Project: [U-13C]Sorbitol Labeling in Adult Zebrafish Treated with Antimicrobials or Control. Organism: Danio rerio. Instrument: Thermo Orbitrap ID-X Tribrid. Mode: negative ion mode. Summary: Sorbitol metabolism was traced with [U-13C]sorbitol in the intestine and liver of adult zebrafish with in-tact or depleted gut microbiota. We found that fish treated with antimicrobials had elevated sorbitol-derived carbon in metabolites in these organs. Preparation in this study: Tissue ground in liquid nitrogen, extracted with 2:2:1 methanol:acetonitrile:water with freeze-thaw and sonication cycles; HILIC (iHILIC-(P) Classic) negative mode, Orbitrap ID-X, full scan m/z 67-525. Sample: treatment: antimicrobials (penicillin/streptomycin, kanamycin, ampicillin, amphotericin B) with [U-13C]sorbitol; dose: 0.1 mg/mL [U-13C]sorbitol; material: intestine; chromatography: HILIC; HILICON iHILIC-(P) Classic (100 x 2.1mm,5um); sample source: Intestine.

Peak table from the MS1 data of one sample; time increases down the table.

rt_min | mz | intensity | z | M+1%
1.35 | 772.528 | 1.6e4 | 1 | 65
1.35 | 888.576 | 1.6e4 | 1 | 60
1.35 | 862.558 | 1.5e4 | - | -
1.35 | 277.144 | 1.4e4 | - | -
1.35 | 848.581 | 1.3e4 | 1 | 51
1.35 | 770.513 | 7.9e3 | - | -
1.35 | 277.181 | 6.8e3 | - | -
1.35 | 292.158 | 6.4e3 | - | -
1.35 | 235.137 | 5.8e3 | - | -
1.35 | 820.550 | 5.6e3 | - | -
1.35 | 885.549 | 1.0e5 | 1 | 45
1.35 | 818.591 | 8.6e4 | 1 | 43
1.35 | 746.513 | 8.5e4 | 1 | 41
1.35 | 816.576 | 8.3e4 | 1 | 49
1.35 | 762.508 | 7.5e4 | 1 | 50
1.35 | 790.539 | 6.1e4 | 1 | 58
1.35 | 883.534 | 5.9e4 | 1 | 38
1.35 | 838.560 | 5.6e4 | 1 | 50
1.35 | 326.143 | 4.0e4 | 1 | 22
1.35 | 840.575 | 3.8e4 | 1 | 49
1.35 | 842.591 | 3.0e4 | 1 | 61
1.35 | 909.549 | 2.6e4 | 1 | 66
1.35 | 722.513 | 2.1e4 | 1 | 54
1.35 | 786.508 | 2.0e4 | 1 | 56
1.35 | 400.180 | 1.6e4 | - | -
1.35 | 808.512 | 1.5e4 | 1 | 55
1.35 | 824.581 | 1.5e4 | 1 | 46
1.35 | 352.158 | 1.3e4 | - | -
1.35 | 720.497 | 1.3e4 | 1 | 42
1.35 | 792.576 | 1.3e4 | 1 | 52
1.35 | 398.201 | 1.2e4 | - | -
1.35 | 832.513 | 1.0e4 | - | -
1.35 | 525.289 | 8.1e3 | - | -
1.35 | 556.276 | 7.3e3 | - | -
1.35 | 814.561 | 7.1e3 | - | -
1.35 | 878.591 | 6.7e3 | - | -
1.35 | 876.612 | 5.8e3 | - | -
1.35 | 830.591 | 5.6e3 | - | -
1.35 | 402.232 | 5.5e3 | - | -
1.35 | 860.541 | 5.5e3 | - | -
